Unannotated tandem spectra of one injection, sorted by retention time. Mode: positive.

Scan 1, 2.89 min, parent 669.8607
120.082 141
129.104 999
136.077 209
147.113 249
155.081 341
169.133 153
198.124 155
213.089 325
226.117 434
227.105 289
311.208 145
339.204 133
356.152 182
387.203 165
413.166 164
419.202 294
465.744 145
532.239 237
560.241 175
562.252 134
593.300 171
611.307 134

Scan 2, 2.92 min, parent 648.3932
97.031 254
102.069 771
120.081 466
124.079 646
129.101 241
133.087 999
134.096 350
143.123 296
144.078 296
155.102 363
166.088 363
177.114 430
181.086 340
199.071 305
235.100 356
268.048 244
296.198 241
297.165 279
443.719 260
446.251 395
459.225 289
562.202 244

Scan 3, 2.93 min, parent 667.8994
113.061 232
120.083 328
124.080 217
129.103 472
133.088 999
144.075 392
146.095 174
155.096 249
155.121 191
166.090 377
177.114 654
197.133 197
215.143 221
227.106 206
265.072 236
267.144 208
325.169 193
369.194 171
402.187 212
532.234 212
548.272 253
570.703 174

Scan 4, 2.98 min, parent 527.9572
102.067 460
124.080 438
133.087 999
144.075 346
145.062 497
146.092 311
153.067 313
166.092 520
177.112 773
199.072 372
205.014 290
237.130 304
247.091 276
253.125 481
265.168 247
281.091 236
289.102 304
295.156 240
391.193 247
393.203 288
437.238 332
527.960 502

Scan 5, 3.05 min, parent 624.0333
477.990 60
540.004 122
558.014 42
622.029 999

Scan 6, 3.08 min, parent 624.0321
477.987 58
540.005 118
558.014 41
622.028 999

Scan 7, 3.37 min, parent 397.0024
111.978 79
115.960 117
122.072 86
145.033 107
168.055 111
169.018 87
169.064 268
177.020 106
190.101 82
204.033 606
205.034 94
206.028 116
220.028 999
221.031 110
222.029 105
243.039 85
259.052 85
267.995 254
269.988 126
278.183 89
331.210 101
358.960 92

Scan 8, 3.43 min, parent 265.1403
105.069 534
106.072 112
107.086 478
133.065 673
134.065 122
145.032 420
155.083 154
161.996 228
179.014 126
180.010 138
189.022 488
191.009 102
191.086 107
207.032 778
208.037 130
209.963 140
218.108 136
225.042 999
226.046 147
243.053 672
244.051 178
265.137 169

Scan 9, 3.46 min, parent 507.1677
105.070 323
133.065 999
142.009 128
189.024 873
190.024 235
205.143 131
207.033 905
208.037 225
225.043 986
226.050 133
243.053 878
244.062 179
295.234 174
300.149 212
319.186 159
339.088 230
357.101 440
359.163 154
372.053 174
375.110 515
376.114 169
379.143 166

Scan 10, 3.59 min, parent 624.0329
477.989 53
540.005 145
558.014 46
622.029 999

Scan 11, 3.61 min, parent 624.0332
393.969 40
477.988 58
540.005 125
558.015 52
622.029 999

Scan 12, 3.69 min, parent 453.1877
139.013 85
140.066 77
171.034 85
179.060 69
195.077 94
196.243 72
220.841 89
227.058 72
266.291 87
279.075 87
283.064 101
295.057 82
303.122 88
309.202 78
318.030 73
319.243 75
326.052 104
332.081 88
344.906 80
352.012 88
423.168 87
453.190 999

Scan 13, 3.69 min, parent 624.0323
477.987 53
540.005 122
558.015 46
622.028 999

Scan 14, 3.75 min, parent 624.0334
477.989 51
540.005 125
558.015 41
622.028 999

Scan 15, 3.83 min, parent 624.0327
393.970 42
477.989 56
540.004 134
558.015 51
622.029 999

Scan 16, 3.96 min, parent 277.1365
99.986 100
108.995 119
117.993 112
133.063 110
134.064 108
142.071 100
149.021 208
167.990 128
170.953 188
180.977 108
189.069 115
191.020 106
201.039 138
205.080 110
211.983 123
215.103 128
219.053 199
227.078 115
231.113 166
248.135 104
267.124 123
277.137 999

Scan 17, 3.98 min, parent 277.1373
82.044 92
99.984 63
105.068 130
107.094 84
113.119 69
125.094 64
145.014 80
149.022 81
150.892 70
173.057 70
178.122 67
193.097 72
195.072 95
216.101 74
218.028 63
223.130 63
224.030 84
225.039 99
228.062 85
237.104 95
242.034 72
277.136 999

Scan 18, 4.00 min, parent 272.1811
95.085 163
105.068 132
107.083 289
109.100 538
111.082 191
123.115 156
125.093 217
135.076 147
135.117 142
137.095 364
139.072 467
149.131 393
151.146 221
152.151 179
153.087 139
167.139 198
175.144 181
191.139 214
195.135 999
196.137 292
207.029 142
237.144 186

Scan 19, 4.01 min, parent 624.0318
477.988 55
540.006 116
558.015 49
622.029 999

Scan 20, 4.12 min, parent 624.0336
477.988 52
540.006 143
558.016 50
622.029 999

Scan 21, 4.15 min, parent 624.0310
477.988 44
540.006 131
558.016 43
622.029 999

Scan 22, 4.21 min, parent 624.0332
477.988 63
540.005 127
558.015 42
622.029 999

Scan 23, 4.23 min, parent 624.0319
477.990 59
540.004 162
558.014 47
622.029 999

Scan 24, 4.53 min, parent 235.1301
105.077 172
121.031 130
121.101 130
124.963 159
127.056 123
132.926 114
145.102 121
147.087 125
157.135 119
167.975 184
175.147 152
185.132 166
185.983 352
186.935 112
200.017 117
203.143 714
203.186 126
203.994 276
219.131 125
219.173 999
220.174 173
222.002 148

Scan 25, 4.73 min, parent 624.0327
477.990 56
540.005 136
558.015 43
622.029 999

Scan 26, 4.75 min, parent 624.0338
477.987 61
540.006 150
558.015 47
622.029 999

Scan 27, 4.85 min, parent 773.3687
175.013 80
231.076 51
275.064 69
331.126 999
332.129 161
387.188 798
388.191 169

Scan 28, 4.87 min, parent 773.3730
175.015 100
176.018 46
231.076 93
232.084 51
275.065 130
331.128 999
331.177 72
332.130 184
356.206 42
387.189 449
387.257 60
388.194 157
389.193 60
437.189 92

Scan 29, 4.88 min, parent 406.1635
99.080 198
137.049 200
139.112 260
173.967 166
175.014 906
176.018 508
193.023 183
202.925 215
226.046 175
231.070 358
268.103 200
275.067 395
275.159 279
279.064 186
282.137 169
286.090 172
321.105 169
331.128 999
332.134 392
333.134 172
334.129 169
387.183 212

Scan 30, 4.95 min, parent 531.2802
119.088 999
120.090 94
133.066 166
135.082 80
263.131 105

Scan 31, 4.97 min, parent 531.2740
118.086 47
119.086 999
120.089 112
133.065 138
135.081 85
263.127 91

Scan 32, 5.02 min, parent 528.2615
109.102 500
116.045 339
119.087 279
125.095 228
135.083 216
142.027 512
143.071 324
144.041 303
155.105 886
157.049 529
157.084 615
185.077 489
185.117 845
197.047 231
198.149 348
201.148 254
229.143 999
257.138 736
258.140 395
273.130 261
352.166 211
380.142 224

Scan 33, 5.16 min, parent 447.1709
139.007 65
147.112 95
149.058 100
161.037 193
211.007 69
227.055 70
229.081 62
250.908 69
259.013 268
261.988 64
282.870 64
283.106 91
294.986 98
317.176 65
334.102 67
335.043 363
336.047 75
391.105 999
392.107 301
393.113 75
406.905 72
447.174 137

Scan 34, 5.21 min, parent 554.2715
95.090 135
117.071 143
121.101 115
144.040 283
157.050 761
158.055 132
165.128 161
171.067 208
172.071 148
211.093 152
213.115 422
220.171 197
225.111 227
238.180 204
239.125 141
267.158 164
268.164 182
296.162 117
297.169 999
298.173 190
376.179 255
420.176 250

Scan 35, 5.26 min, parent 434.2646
91.053 184
97.069 215
107.084 446
119.085 999
124.018 201
135.079 308
136.084 212
146.988 187
151.079 182
153.129 182
153.966 201
159.006 206
161.100 176
185.011 184
217.126 182
280.295 457
288.852 184
303.116 597
363.391 201
391.142 272
409.154 250
409.226 220

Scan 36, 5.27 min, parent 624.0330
477.986 54
540.006 134
558.017 46
622.029 999

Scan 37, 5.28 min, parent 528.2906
109.102 127
116.047 107
125.097 75
129.055 118
142.027 84
143.069 129
155.105 304
157.085 236
168.045 70
171.101 64
173.116 63
180.138 136
185.117 193
197.043 68
198.149 87
200.141 132
211.134 155
214.144 96
229.143 999
230.146 147
266.152 72
352.151 204

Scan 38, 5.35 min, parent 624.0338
477.988 49
540.005 134
558.014 52
622.028 999

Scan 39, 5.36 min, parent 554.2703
140.068 83
144.043 222
147.117 125
157.049 999
158.055 154
170.058 77
171.063 190
172.070 71
183.065 92
200.104 81
209.171 62
211.099 88
213.111 366
214.118 71
225.110 133
239.128 70
255.161 112
257.139 67
267.158 208
268.164 154
297.167 309
313.166 105

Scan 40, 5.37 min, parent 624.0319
477.987 49
540.005 135
558.015 57
622.028 999

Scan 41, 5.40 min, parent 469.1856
125.001 66
136.930 95
150.089 75
167.088 68
169.054 68
184.067 120
199.068 70
231.915 70
234.112 62
240.280 67
243.899 98
278.153 64
289.201 63
313.208 62
324.873 68
339.838 62
358.034 68
361.031 80
362.150 63
367.244 69
386.760 67
469.186 999

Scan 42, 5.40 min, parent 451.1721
121.101 92
125.006 60
133.068 67
165.166 67
166.097 57
173.021 64
184.076 92
197.897 60
202.165 63
209.048 64
214.958 57
221.043 58
246.885 66
278.292 65
280.261 144
282.278 88
298.128 57
311.259 196
332.213 59
413.673 69
431.254 60
451.171 999

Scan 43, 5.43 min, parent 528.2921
107.086 118
109.101 296
116.047 169
125.094 141
129.056 271
143.070 143
155.106 298
157.085 453
171.101 317
180.138 100
185.118 181
196.130 92
197.044 180
198.149 123
200.141 201
201.152 111
214.141 98
229.142 999
230.150 91
245.141 176
352.151 124
387.273 111

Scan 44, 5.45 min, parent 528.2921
105.075 101
109.103 200
116.045 147
124.014 105
125.095 117
129.054 332
142.024 153
143.069 205
153.092 130
155.105 277
157.086 393
168.041 119
171.100 235
180.142 103
185.116 122
197.043 172
198.148 132
200.140 95
229.143 999
230.144 135
245.144 120
387.278 97

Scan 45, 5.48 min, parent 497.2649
104.108 281
105.079 130
109.102 128
119.093 119
120.966 272
121.101 244
123.116 190
136.930 196
149.135 119
162.039 130
164.009 486
167.116 137
184.073 999
289.721 142
313.271 249
337.271 901
359.260 125
386.826 128
456.202 119
457.244 192
473.201 187
482.319 132

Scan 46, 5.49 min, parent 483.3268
104.108 207
120.101 50
125.000 213
147.116 44
164.018 46
167.062 46
183.853 45
184.073 999
185.077 105
229.069 54
247.097 50
258.111 67
270.025 44
299.257 72
300.259 63
308.123 44
328.970 50
339.283 60
409.266 47
464.309 85
480.936 46
483.320 91

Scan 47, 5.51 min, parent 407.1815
125.956 97
139.080 130
147.041 103
152.002 97
161.018 118
161.965 105
184.073 333
198.883 105
221.151 97
222.116 105
223.068 105
228.042 115
237.114 95
240.093 167
248.020 97
253.133 105
273.112 103
319.190 108
337.203 194
347.180 105
361.187 105
407.182 999

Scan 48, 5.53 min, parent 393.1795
63.015 71
91.050 75
114.089 75
138.053 71
151.051 66
156.090 69
205.121 78
206.118 67
211.990 76
214.990 82
221.080 72
228.979 68
279.170 76
304.154 88
321.122 67
327.198 114
332.060 72
333.162 67
343.193 125
379.887 76
391.204 78
393.178 999

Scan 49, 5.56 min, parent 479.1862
95.084 72
104.112 56
121.105 50
155.011 61
161.131 66
173.017 56
175.150 70
184.072 61
264.235 76
275.012 60
300.164 50
306.282 176
318.115 54
337.273 999
338.274 249
349.272 59
351.038 65
398.334 54
407.107 91
408.102 48
412.183 52
477.282 56

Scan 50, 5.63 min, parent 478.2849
95.085 54
107.084 40
109.099 71
123.115 52
135.115 64
137.131 57
237.219 75
306.273 65
337.267 321
338.270 69
339.247 999
340.249 211

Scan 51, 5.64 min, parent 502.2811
98.983 111
105.068 154
107.086 116
109.064 133
119.085 265
120.964 162
133.098 225
143.082 92
147.117 146
164.006 94
173.022 134
175.141 95
185.134 113
201.166 120
203.177 246
216.064 108
269.221 158
330.270 395
339.248 171
361.267 999
362.268 288
459.204 116

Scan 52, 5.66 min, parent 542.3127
104.106 302
146.979 281
184.071 129
337.267 162
483.240 999
484.242 187
485.245 76
542.311 138

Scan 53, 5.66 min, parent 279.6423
104.107 325
112.009 169
112.990 366
118.917 411
124.998 383
135.922 168
136.930 492
139.030 185
142.078 160
149.012 229
154.939 496
162.944 678
163.012 292
163.950 152
166.058 179
172.952 218
180.954 827
184.070 999
192.954 162
198.963 413
199.972 156
210.965 163

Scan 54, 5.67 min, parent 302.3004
95.084 105
109.101 94
146.168 97
152.839 89
167.031 91
172.877 108
183.869 103
209.104 95
211.940 105
220.902 91
254.279 999
255.284 173
256.009 94
260.137 97
263.902 94
266.278 250
267.001 129
282.275 112
283.275 687
284.289 639
285.296 264
302.304 141

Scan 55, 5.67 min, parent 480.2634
97.101 85
118.034 74
124.995 100
131.081 96
135.117 100
140.076 58
149.129 85
184.069 104
219.210 69
237.213 58
264.235 58
289.118 59
314.277 84
337.203 59
337.267 337
338.269 207
339.162 64
339.246 999
340.251 182
341.253 79
382.971 57
393.093 58

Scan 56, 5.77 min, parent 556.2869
109.102 151
135.117 101
140.067 101
142.027 94
144.043 122
155.107 175
157.051 463
171.064 95
180.139 121
185.081 236
199.095 96
213.111 226
238.178 131
257.138 999
258.141 261
266.149 136
273.131 166
278.114 109
285.170 269
336.156 96
380.145 192
381.144 94

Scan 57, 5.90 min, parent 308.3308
104.109 401
112.992 444
118.920 173
125.000 187
129.004 133
136.932 177
139.029 181
154.942 209
158.038 291
162.948 275
167.046 200
180.955 251
184.073 999
192.957 269
198.967 141
210.969 187
228.977 246
258.048 189
259.148 125
272.986 121
295.192 145
308.332 272

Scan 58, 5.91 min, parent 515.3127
104.108 390
146.982 200
162.947 44
176.990 40
184.073 92
313.272 304
459.247 999
460.249 86
478.327 155
515.311 47

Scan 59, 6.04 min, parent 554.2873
93.070 45
105.069 101
117.070 68
119.085 111
129.069 54
131.086 108
143.085 46
145.101 103
147.116 51
157.049 44
157.101 41
159.117 57
161.131 40
164.008 46
173.132 40
185.131 52
354.278 64
413.268 999
414.270 270
415.276 54
509.228 46

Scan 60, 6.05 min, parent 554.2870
95.088 43
103.039 47
105.070 94
107.087 72
117.070 85
119.086 107
131.086 170
133.101 89
140.068 70
141.071 47
143.087 66
145.103 101
147.117 76
155.086 49
157.099 66
159.118 89
173.132 76
411.251 44
413.268 999
414.271 297
415.275 47
509.226 50

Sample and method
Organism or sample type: Homo sapiens
Instrument: maXis
Material: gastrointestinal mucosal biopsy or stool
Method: organic extract, maXis
Study: Human dataset
Tags: Human, Gastrointestinal tract
